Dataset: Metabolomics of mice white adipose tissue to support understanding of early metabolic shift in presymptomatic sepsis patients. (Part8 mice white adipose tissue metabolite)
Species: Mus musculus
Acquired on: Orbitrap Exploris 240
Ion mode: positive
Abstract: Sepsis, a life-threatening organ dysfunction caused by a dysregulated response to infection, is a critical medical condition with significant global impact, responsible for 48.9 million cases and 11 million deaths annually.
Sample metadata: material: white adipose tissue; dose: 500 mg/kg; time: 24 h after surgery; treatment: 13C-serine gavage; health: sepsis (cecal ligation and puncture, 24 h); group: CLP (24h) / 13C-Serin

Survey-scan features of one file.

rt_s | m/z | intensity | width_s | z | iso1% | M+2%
271 | 450.238 | 1.8e5 | 3 | - | - | -
271 | 102.091 | 1.5e5 | 3 | - | - | -
271 | 203.178 | 1.3e5 | 2 | - | - | -
271 | 88.968 | 8.8e4 | 26 | - | - | -
272 | 261.144 | 7.4e5 | 3 | - | - | -
272 | 282.119 | 5.2e5 | 3 | - | - | -
272 | 295.891 | 7.1e4 | 73 | - | - | -
273 | 213.123 | 3.7e5 | 17 | 1 | 10 | -
273 | 431.261 | 1.8e5 | 3 | - | - | -
273 | 187.108 | 8.4e4 | 3 | - | - | -
274 | 175.023 | 1.8e5 | 3 | - | - | -
274 | 252.965 | 1.0e5 | 3 | - | - | -
274 | 154.025 | 7.5e4 | 3 | - | - | -
275 | 420.148 | 5.3e5 | 3 | - | - | -
275 | 204.087 | 3.2e5 | 3 | - | - | -
275 | 415.192 | 2.0e5 | 3 | - | - | -
275 | 186.076 | 9.6e4 | 4 | - | - | -
276 | 381.230 | 9.0e4 | 2 | - | - | -
276 | 114.066 | 7.0e4 | 9 | - | - | -
277 | 245.077 | 5.5e5 | 3 | - | - | -
277 | 88.076 | 2.8e5 | 19 | - | - | -
277 | 154.123 | 2.0e5 | 3 | - | - | -
277 | 118.123 | 1.7e5 | 3 | - | - | -
277 | 172.146 | 1.2e5 | 3 | - | - | -
277 | 241.155 | 9.8e4 | 35 | - | - | -
277 | 96.081 | 8.9e4 | 3 | - | - | -
278 | 215.103 | 1.8e5 | 3 | - | - | -
278 | 464.800 | 8.6e4 | 2 | - | - | -
279 | 136.062 | 1.1e5 | 27 | - | - | -
279 | 235.119 | 1.1e5 | 4 | - | - | -
280 | 338.182 | 2.3e5 | 4 | 1 | 18 | -
280 | 86.060 | 2.1e5 | 4 | - | - | -
280 | 259.104 | 8.4e4 | 3 | - | - | -
280 | 247.129 | 7.2e4 | 3 | - | - | -
280 | 196.181 | 4.4e5 | 3 | - | - | -
280 | 210.112 | 1.9e5 | 9 | - | - | -
280 | 363.187 | 8.7e4 | 3 | - | - | -
281 | 96.044 | 1.7e5 | 34 | - | - | -
281 | 260.160 | 1.1e5 | 3 | - | - | -
282 | 354.642 | 2.3e5 | 2 | - | - | -
282 | 107.070 | 1.7e5 | 43 | - | - | -
282 | 654.357 | 1.1e5 | 3 | - | - | -
283 | 124.053 | 3.0e5 | 3 | - | - | -
284 | 307.025 | 6.2e5 | 3 | - | - | -
284 | 309.023 | 3.1e5 | 3 | - | - | -
284 | 202.004 | 2.4e5 | 3 | - | - | -
284 | 252.123 | 2.1e5 | 8 | - | - | -
284 | 250.144 | 1.9e5 | 8 | 1 | 24 | -
284 | 204.002 | 1.2e5 | 3 | - | - | -
284 | 172.170 | 8.2e4 | 8 | - | - | -
285 | 233.149 | 1.9e5 | 3 | - | - | -
287 | 267.134 | 5.8e5 | 3 | - | - | -
287 | 230.175 | 8.1e4 | 3 | - | - | -
287 | 114.066 | 7.0e4 | 22 | - | - | -
288 | 166.072 | 1.8e5 | 3 | - | - | -
289 | 97.028 | 1.8e5 | 3 | - | - | -
289 | 236.128 | 3.5e5 | 11 | 1 | 15 | -
289 | 229.155 | 3.0e5 | 3 | - | - | -
289 | 126.066 | 1.6e5 | 3 | - | - | -
290 | 288.203 | 1.1e5 | 3 | - | - | -
291 | 156.138 | 4.0e5 | 3 | - | - | -
291 | 276.144 | 2.8e5 | 3 | - | - | -
291 | 217.068 | 9.4e4 | 13 | - | - | -
292 | 174.124 | 2.3e5 | 3 | - | - | -
292 | 386.113 | 2.1e5 | 2 | - | - | -
292 | 121.065 | 1.1e5 | 3 | - | - | -
292 | 89.071 | 7.8e4 | 160 | - | - | -
293 | 387.089 | 1.2e5 | 3 | - | - | -
293 | 212.206 | 1.1e5 | 4 | - | - | -
294 | 177.076 | 8.9e4 | 13 | - | - | -
294 | 129.055 | 7.6e4 | 4 | - | - | -
294 | 317.182 | 7.1e4 | 2 | - | - | -
294 | 196.097 | 2.4e5 | 3 | - | - | -
296 | 150.969 | 5.0e5 | 37 | - | - | -
296 | 251.064 | 2.4e5 | 2 | - | - | -
296 | 165.041 | 1.4e5 | 3 | - | - | -
296 | 113.035 | 1.4e5 | 3 | - | - | -
297 | 153.066 | 5.5e5 | 3 | - | - | -
297 | 238.144 | 3.0e5 | 15 | - | - | -
297 | 154.050 | 1.9e5 | 3 | - | - | -
297 | 117.055 | 1.4e5 | 16 | - | - | -
297 | 175.048 | 1.1e5 | 3 | - | - | -
297 | 262.165 | 1.3e5 | 3 | - | - | -
298 | 178.123 | 1.3e5 | 10 | - | - | -
299 | 406.699 | 1.5e5 | 3 | - | - | -
299 | 487.743 | 1.2e5 | 3 | - | - | -
299 | 132.958 | 9.0e5 | 40 | - | - | -
300 | 86.096 | 4.1e5 | 4 | - | - | -
300 | 478.108 | 3.5e5 | 3 | 1 | 17 | -
301 | 246.206 | 1.9e5 | 3 | - | - | -
302 | 288.203 | 6.1e5 | 4 | 1 | 12 | -
302 | 247.111 | 1.4e5 | 3 | - | - | -
303 | 322.187 | 5.2e5 | 3 | 1 | 18 | -
303 | 393.193 | 1.4e5 | 3 | - | - | -
303 | 261.144 | 1.3e5 | 3 | - | - | -
303 | 199.128 | 8.0e4 | 3 | - | - | -
303 | 272.098 | 8.0e4 | 3 | - | - | -
303 | 368.193 | 7.2e4 | 3 | - | - | -
304 | 153.066 | 4.3e5 | 3 | - | - | -
304 | 138.043 | 3.8e5 | 3 | - | - | -
304 | 599.090 | 3.1e5 | 3 | 1 | 38 | 47
304 | 310.176 | 2.9e5 | 7 | 1 | 15 | -
304 | 369.013 | 2.3e5 | 3 | - | - | -
304 | 313.126 | 2.2e5 | 3 | - | - | -
304 | 140.056 | 1.6e5 | 3 | - | - | -
304 | 460.288 | 1.3e5 | 3 | - | - | -
304 | 274.201 | 9.3e4 | 3 | - | - | -
304 | 159.028 | 8.7e4 | 7 | - | - | -
304 | 362.086 | 8.7e5 | 3 | 1 | 16 | -
304 | 417.246 | 1.1e5 | 3 | - | - | -
305 | 307.122 | 2.5e5 | 3 | - | - | -
305 | 348.036 | 1.8e5 | 5 | - | - | -
305 | 442.769 | 1.4e5 | 3 | - | - | -
305 | 159.013 | 1.2e5 | 110 | - | - | -
306 | 245.100 | 4.2e5 | 22 | - | - | -
307 | 284.099 | 4.3e5 | 3 | - | - | -
307 | 152.057 | 4.0e5 | 3 | - | - | -
307 | 199.180 | 3.1e5 | 18 | 1 | 11 | -
307 | 246.206 | 1.6e5 | 3 | - | - | -
308 | 271.075 | 1.6e5 | 5 | 1 | 13 | -
309 | 203.139 | 4.5e5 | 3 | - | - | -
309 | 371.192 | 1.6e5 | 4 | 2 | 41 | -
309 | 173.078 | 2.7e5 | 3 | - | - | -
309 | 133.086 | 2.1e5 | 3 | - | - | -
309 | 168.123 | 2.0e5 | 3 | - | - | -
309 | 187.144 | 1.2e5 | 4 | - | - | -
310 | 346.091 | 1.0e5 | 2 | - | - | -
310 | 409.219 | 7.2e4 | 3 | - | - | -
311 | 451.250 | 3.7e5 | 3 | 2 | 44 | -
311 | 757.384 | 1.1e5 | 3 | - | - | -
311 | 275.075 | 3.6e5 | 3 | - | - | -
311 | 149.961 | 1.1e5 | 139 | - | - | -
312 | 243.183 | 7.9e5 | 3 | 2 | 30 | -
312 | 485.359 | 3.0e5 | 3 | - | - | -
312 | 236.128 | 2.9e5 | 10 | 1 | 18 | -
312 | 334.690 | 2.8e5 | 3 | - | - | -
312 | 253.118 | 8.2e4 | 3 | - | - | -
313 | 99.044 | 5.1e5 | 4 | - | - | -
313 | 71.049 | 7.4e4 | 4 | - | - | -
313 | 244.191 | 7.6e5 | 3 | - | - | -
314 | 115.075 | 1.4e5 | 30 | - | - | -
314 | 310.140 | 1.4e5 | 3 | - | - | -
315 | 189.123 | 2.6e5 | 3 | - | - | -
316 | 160.076 | 4.7e5 | 3 | - | - | -
316 | 152.057 | 4.5e5 | 3 | - | - | -
316 | 268.104 | 1.0e5 | 4 | - | - | -
317 | 165.031 | 3.1e5 | 8 | - | - | -
317 | 455.748 | 2.1e5 | 3 | - | - | -
318 | 406.711 | 3.1e5 | 4 | 2 | 42 | -
318 | 464.235 | 1.7e5 | 2 | - | - | -
318 | 131.070 | 1.2e5 | 21 | - | - | -
318 | 240.144 | 1.1e5 | 22 | - | - | -
318 | 149.081 | 9.2e4 | 37 | - | - | -
318 | 253.118 | 8.1e4 | 3 | - | - | -
319 | 217.155 | 2.4e5 | 4 | - | - | -
319 | 367.150 | 1.2e5 | 2 | - | - | -
319 | 488.283 | 8.6e4 | 3 | - | - | -
320 | 302.196 | 9.3e5 | 3 | 1 | 15 | -
321 | 192.138 | 8.8e5 | 5 | 1 | 14 | -
321 | 345.224 | 4.2e5 | 3 | - | - | -
321 | 323.039 | 2.7e5 | 3 | - | - | -
321 | 133.050 | 2.1e5 | 3 | - | - | -
321 | 558.333 | 1.4e5 | 3 | 3 | 111 | -
321 | 122.096 | 9.8e4 | 7 | - | - | -
321 | 255.207 | 8.2e4 | 3 | - | - | -
322 | 294.145 | 8.9e4 | 3 | - | - | -
323 | 250.144 | 3.0e5 | 6 | 1 | 15 | -
323 | 220.146 | 1.7e5 | 3 | - | - | -
323 | 150.055 | 1.0e5 | 3 | - | - | -
324 | 81.148 | 7.8e5 | 3 | - | - | -
324 | 397.172 | 1.8e5 | 3 | - | - | -
324 | 276.108 | 1.7e5 | 10 | 1 | 13 | -
324 | 80.142 | 1.6e5 | 3 | - | - | -
324 | 101.060 | 1.4e5 | 40 | - | - | -
324 | 382.251 | 1.1e5 | 3 | - | - | -
325 | 96.162 | 1.3e5 | 3 | - | - | -
325 | 546.325 | 8.6e4 | 3 | - | - | -
325 | 629.859 | 2.9e5 | 3 | 2 | 70 | -
325 | 420.242 | 9.6e4 | 3 | - | - | -
325 | 398.222 | 7.1e4 | 5 | 2 | 63 | -
326 | 144.066 | 3.4e5 | 3 | - | - | -
326 | 84.044 | 1.6e5 | 128 | - | - | -
326 | 260.160 | 1.4e5 | 2 | - | - | -
326 | 267.134 | 7.3e4 | 3 | - | - | -
326 | 314.850 | 7.2e4 | 26 | - | - | -
327 | 167.082 | 1.6e5 | 3 | - | - | -
327 | 298.115 | 1.4e5 | 2 | - | - | -
328 | 252.109 | 5.9e5 | 4 | 1 | 11 | -
328 | 71.086 | 4.2e5 | 4 | - | - | -
328 | 164.074 | 2.5e5 | 3 | - | - | -
328 | 136.062 | 1.8e5 | 6 | - | - | -
328 | 147.047 | 7.9e4 | 3 | - | - | -
328 | 144.138 | 2.0e5 | 3 | - | - | -
328 | 138.128 | 1.4e5 | 4 | - | - | -
328 | 100.112 | 1.2e5 | 60 | - | - | -
330 | 252.159 | 7.6e5 | 6 | 1 | 14 | -
330 | 239.149 | 2.5e5 | 3 | - | - | -
330 | 439.241 | 1.4e5 | 3 | - | - | -
330 | 296.043 | 9.3e4 | 5 | - | - | -
331 | 137.087 | 9.1e5 | 3 | 1 | 8 | -
